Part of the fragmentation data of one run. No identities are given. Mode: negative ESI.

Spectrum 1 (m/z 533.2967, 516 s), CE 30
m/z;rel_int
59.0138;100
99.0455;60
111.0457;73
244.1064;66

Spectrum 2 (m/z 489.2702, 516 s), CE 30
m/z;rel_int
59.0138;100
143.0720;65
309.0486;60
447.9044;43

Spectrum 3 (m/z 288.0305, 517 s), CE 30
m/z;rel_int
59.0138;100
185.9630;4
203.9735;11
227.9737;16
228.9805;4

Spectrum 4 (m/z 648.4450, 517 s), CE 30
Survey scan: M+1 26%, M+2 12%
m/z;rel_int
93.1280;5
99.0087;100
145.9943;5
181.0124;15
282.1681;9
648.4437;20

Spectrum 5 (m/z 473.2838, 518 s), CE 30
m/z;rel_int
59.0139;45
87.0089;10
97.0663;7
473.2829;100

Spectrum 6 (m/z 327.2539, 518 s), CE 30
m/z;rel_int
58.0698;15
59.0137;34
101.8611;15
113.0613;20
210.0573;14
269.1768;14
309.2432;25
327.2570;100

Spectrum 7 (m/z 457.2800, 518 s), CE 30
m/z;rel_int
50.5607;29
59.0140;100
74.5406;32
96.4685;27
140.3225;26
168.3397;27
230.5792;26

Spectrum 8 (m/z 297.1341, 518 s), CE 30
m/z;rel_int
64.9907;100

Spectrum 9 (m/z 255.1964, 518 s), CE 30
m/z;rel_int
87.0085;7
255.1970;100

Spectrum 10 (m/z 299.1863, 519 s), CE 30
m/z;rel_int
59.0139;94
87.0091;51
217.0034;44
299.1890;100

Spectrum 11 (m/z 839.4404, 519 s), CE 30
m/z;rel_int
168.0435;11
253.2181;5
275.2016;87
275.2396;4
276.2050;35
277.2171;76
278.2208;32
279.2330;34
280.2365;19
281.2487;100
282.2517;38
301.1660;75
302.1687;5
303.2336;5
504.3087;4
506.3201;5
764.5186;17
765.5273;39

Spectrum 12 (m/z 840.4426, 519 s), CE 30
m/z;rel_int
168.0432;12
275.2011;60
276.2044;57
277.2165;44
278.2219;31
279.2323;34
280.2355;15
281.2485;73
282.2519;57
283.2551;11
301.1661;100
302.1684;55
414.3175;8
707.2272;6
765.5293;18
766.5302;35

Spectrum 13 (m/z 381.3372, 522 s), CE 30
m/z;rel_int
72.6968;14
86.0617;12
100.5970;15
179.8777;12
195.5869;13
381.3400;100

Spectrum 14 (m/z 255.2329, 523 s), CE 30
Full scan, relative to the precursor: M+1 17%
m/z;rel_int
87.0087;1
255.2326;100

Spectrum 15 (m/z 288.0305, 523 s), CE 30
m/z;rel_int
59.0138;100
185.9624;5
203.9729;10
227.9731;16

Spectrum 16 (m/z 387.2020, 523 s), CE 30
m/z;rel_int
59.0139;100
87.0089;25
87.0457;16
236.9165;15
387.2052;52

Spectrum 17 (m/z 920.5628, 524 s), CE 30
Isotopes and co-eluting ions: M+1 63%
m/z;rel_int
130.8428;7
141.0169;100
161.0501;7
231.1492;9
648.7025;9

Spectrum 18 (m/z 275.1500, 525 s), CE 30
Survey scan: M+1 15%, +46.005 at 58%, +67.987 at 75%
m/z;rel_int
59.0139;79
99.0445;33
100.0737;20
143.0718;45
177.0578;26
184.0469;25
275.1467;100

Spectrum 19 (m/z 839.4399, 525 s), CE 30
m/z;rel_int
168.0428;6
224.0686;4
231.2120;5
253.2173;12
254.2194;4
275.2016;100
276.2052;39
277.2180;4
279.2355;4
281.2487;52
282.2519;22
289.2160;4
301.1666;16
303.2327;5
506.3260;6
507.3287;4
764.5221;10
765.5264;23

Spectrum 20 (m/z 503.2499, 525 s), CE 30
m/z;rel_int
59.0140;100
87.0091;32
242.2889;26
271.2179;26

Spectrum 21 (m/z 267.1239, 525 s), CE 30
m/z;rel_int
51.3279;100
61.4622;80
152.5797;86

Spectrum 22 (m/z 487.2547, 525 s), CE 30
m/z;rel_int
59.0139;100
97.0662;42
139.0758;30
399.7358;31
433.9138;28

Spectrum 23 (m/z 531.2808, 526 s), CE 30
m/z;rel_int
59.0140;100
87.0087;59
95.1719;47
153.3835;43

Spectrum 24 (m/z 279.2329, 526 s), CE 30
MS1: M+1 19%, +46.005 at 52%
m/z;rel_int
52.0906;8
58.8578;8
59.0139;8
124.7717;7
279.2334;100

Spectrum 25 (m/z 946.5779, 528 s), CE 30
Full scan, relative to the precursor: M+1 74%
m/z;rel_int
99.2314;7
101.0703;8
141.0168;100
538.6987;7

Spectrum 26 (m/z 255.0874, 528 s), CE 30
m/z;rel_int
87.0081;100

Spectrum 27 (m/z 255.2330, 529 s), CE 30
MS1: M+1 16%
m/z;rel_int
87.0088;1
255.2324;100

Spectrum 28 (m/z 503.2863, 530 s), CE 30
m/z;rel_int
53.9191;31
54.9083;31
59.0139;100
65.9960;37
71.0000;34
75.0329;32
113.0613;38
133.0070;29
236.2343;38
240.0219;31
409.2671;35

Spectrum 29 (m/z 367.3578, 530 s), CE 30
m/z;rel_int
62.9972;16
207.0307;16
367.3624;100

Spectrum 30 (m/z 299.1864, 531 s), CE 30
m/z;rel_int
59.0138;67
87.0091;54
88.1253;28
125.0599;26
153.0939;27
217.0047;35
299.1885;100

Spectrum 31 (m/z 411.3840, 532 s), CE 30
m/z;rel_int
65.0441;8
77.1071;9
82.9457;9
278.2830;10
307.1855;9
365.3761;13
395.4153;8
411.3888;100

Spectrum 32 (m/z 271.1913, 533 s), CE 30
m/z;rel_int
57.0343;42
59.0139;59
87.0089;45
134.9768;32
143.1217;32
183.1029;38
213.1529;35
227.1308;39
271.1934;100

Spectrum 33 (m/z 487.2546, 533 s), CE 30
m/z;rel_int
59.0139;100
180.2290;32
367.5923;29
375.5371;34

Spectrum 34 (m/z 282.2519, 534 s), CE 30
m/z;rel_int
77.0554;6
131.0224;7
180.9949;6
196.9309;6
282.2511;100

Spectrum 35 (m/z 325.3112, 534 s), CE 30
m/z;rel_int
66.8952;5
325.3124;100

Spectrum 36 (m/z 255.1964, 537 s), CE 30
m/z;rel_int
255.1228;1
255.1623;1
255.1969;13
255.2325;100
255.2602;2

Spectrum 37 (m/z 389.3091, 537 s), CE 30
m/z;rel_int
57.0348;5
59.0138;100
87.0086;7
99.0452;6

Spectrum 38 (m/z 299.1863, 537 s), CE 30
m/z;rel_int
59.0139;81
59.8927;29
87.0087;52
217.0034;32
272.0570;27
299.1887;100

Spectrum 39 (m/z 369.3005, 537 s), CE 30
m/z;rel_int
59.0138;100
61.9839;47
87.0597;44
105.0451;48
122.9808;48
149.1234;47

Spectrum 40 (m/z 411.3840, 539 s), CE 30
m/z;rel_int
69.5737;80
71.6787;95
103.5319;75
150.3195;81
251.7732;84
257.3676;100
257.6964;86
272.1794;78

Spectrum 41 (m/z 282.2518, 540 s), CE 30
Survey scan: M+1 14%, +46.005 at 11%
m/z;rel_int
67.0832;6
83.0505;8
127.9447;7
239.1668;11
241.7439;6
247.7412;7
282.2525;100

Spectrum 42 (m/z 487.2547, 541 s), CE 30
m/z;rel_int
59.0139;100
76.9224;27
86.0789;27
91.0931;24

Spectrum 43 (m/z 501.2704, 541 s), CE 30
m/z;rel_int
53.7787;25
59.0139;100
84.9383;27
106.6770;26
211.5393;30

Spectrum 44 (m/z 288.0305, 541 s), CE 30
m/z;rel_int
59.0138;100
185.9628;6
203.9729;10
227.9729;12
228.9804;5

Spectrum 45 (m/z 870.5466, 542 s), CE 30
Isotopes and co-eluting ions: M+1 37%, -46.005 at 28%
m/z;rel_int
141.0170;100
155.8204;14
270.9987;13
505.9232;15

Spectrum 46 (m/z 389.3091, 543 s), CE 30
m/z;rel_int
59.0138;100
70.3421;5
81.4953;6
87.0088;7
108.4230;5
127.4976;6
188.1008;6
276.6000;4

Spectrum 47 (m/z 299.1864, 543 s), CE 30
m/z;rel_int
50.9828;23
59.0140;80
87.0090;42
97.0662;36
176.0522;26
217.0029;59
299.1886;100

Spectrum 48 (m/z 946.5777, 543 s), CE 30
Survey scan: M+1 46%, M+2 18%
m/z;rel_int
124.6618;5
141.0169;100
260.3910;6
266.2736;4
305.2506;7

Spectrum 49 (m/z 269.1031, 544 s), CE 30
m/z;rel_int
72.9932;100

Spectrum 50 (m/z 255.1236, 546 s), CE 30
m/z;rel_int
211.1336;100
255.1248;96

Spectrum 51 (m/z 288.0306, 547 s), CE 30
m/z;rel_int
59.0138;100
203.9734;10
227.9731;16

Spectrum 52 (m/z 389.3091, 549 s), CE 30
m/z;rel_int
59.0139;100
87.0086;8
89.0232;7
99.0458;9

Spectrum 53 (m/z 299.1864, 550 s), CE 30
m/z;rel_int
59.0140;100
73.0297;36
87.0089;74
125.0602;40
126.0325;36
161.0852;37
193.1963;37
217.0036;56
299.1892;87

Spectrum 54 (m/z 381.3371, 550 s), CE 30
m/z;rel_int
72.0881;71
216.7766;71
227.1914;83
265.1768;74
301.8130;100
340.9290;79
351.1911;84

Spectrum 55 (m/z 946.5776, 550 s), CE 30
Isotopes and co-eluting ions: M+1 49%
m/z;rel_int
141.0169;100
308.8234;13
311.8642;18
412.6959;13
607.2089;14

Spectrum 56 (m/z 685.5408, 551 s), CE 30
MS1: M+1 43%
m/z;rel_int
82.3837;6
121.6442;6
122.4298;6
129.6112;6
149.0987;6
685.5422;100

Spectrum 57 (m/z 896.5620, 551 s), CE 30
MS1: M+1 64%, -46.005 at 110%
m/z;rel_int
110.9398;4
118.9104;4
141.0169;100
252.8063;4
286.3489;4
483.3117;5
519.9050;5
549.1692;5

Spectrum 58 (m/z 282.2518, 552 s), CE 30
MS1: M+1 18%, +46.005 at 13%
m/z;rel_int
83.0501;6
163.0742;6
165.1759;6
282.2518;100

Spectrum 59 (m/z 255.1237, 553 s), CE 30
m/z;rel_int
53.0153;53
255.1231;100

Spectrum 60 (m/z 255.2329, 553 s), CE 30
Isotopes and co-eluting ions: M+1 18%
m/z;rel_int
87.0089;1
255.2326;100

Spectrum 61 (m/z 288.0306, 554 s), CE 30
m/z;rel_int
59.0138;100
185.9627;4
203.9740;12
227.9727;14
228.9780;3

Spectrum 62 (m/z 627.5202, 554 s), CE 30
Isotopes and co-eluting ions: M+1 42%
m/z;rel_int
74.1518;100
97.8459;89
169.8110;91
291.6211;99

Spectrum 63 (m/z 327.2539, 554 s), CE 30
m/z;rel_int
59.0139;56
87.0086;18
98.8636;18
327.2574;100

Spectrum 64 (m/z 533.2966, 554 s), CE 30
m/z;rel_int
59.0138;100
67.1386;46
70.2286;50
78.3688;47
100.4391;50
122.7484;50
199.3166;44

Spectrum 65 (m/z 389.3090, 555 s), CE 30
m/z;rel_int
59.0138;100
72.4414;5
81.1729;5
87.0089;9
94.8316;6
99.0455;6
154.6946;6
165.7518;5

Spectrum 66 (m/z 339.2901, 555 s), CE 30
m/z;rel_int
108.1486;8
339.2916;100

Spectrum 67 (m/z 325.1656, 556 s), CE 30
m/z;rel_int
325.2337;2
325.3112;100

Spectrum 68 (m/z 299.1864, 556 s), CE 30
m/z;rel_int
59.0139;47
87.0087;100
194.7774;38
217.0027;45
281.2133;43
299.1884;86

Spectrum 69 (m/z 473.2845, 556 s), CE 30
m/z;rel_int
59.0138;35
87.0092;9
292.0573;6
473.2821;100

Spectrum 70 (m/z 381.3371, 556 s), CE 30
m/z;rel_int
50.8385;88
51.3505;92
55.5185;84
58.5268;88
88.4540;84
94.3187;100
139.7183;99

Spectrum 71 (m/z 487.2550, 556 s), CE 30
m/z;rel_int
59.0140;100
143.1731;39
365.3524;39
453.7388;43

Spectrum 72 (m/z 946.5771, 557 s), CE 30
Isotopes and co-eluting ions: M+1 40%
m/z;rel_int
141.0169;100
149.1844;5
187.0341;5
360.0287;5
676.9201;5

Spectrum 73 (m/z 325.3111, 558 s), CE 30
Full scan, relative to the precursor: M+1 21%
m/z;rel_int
325.2076;1
325.2330;1
325.3112;100
325.3923;1

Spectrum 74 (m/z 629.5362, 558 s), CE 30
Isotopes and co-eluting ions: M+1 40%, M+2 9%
m/z;rel_int
84.7329;100
147.3634;83
268.3885;88
289.9904;83

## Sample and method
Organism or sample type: Caenorhabditis elegans
Instrument: Thermo Orbitrap ID-X Tribrid
Method: negative mode lipidomics, C18
Medium: NGM plates with OP50, 51 mM NaCl
Genotype: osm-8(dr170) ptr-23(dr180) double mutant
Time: day 1 adult
Material: whole worms (day 1 adults)
Run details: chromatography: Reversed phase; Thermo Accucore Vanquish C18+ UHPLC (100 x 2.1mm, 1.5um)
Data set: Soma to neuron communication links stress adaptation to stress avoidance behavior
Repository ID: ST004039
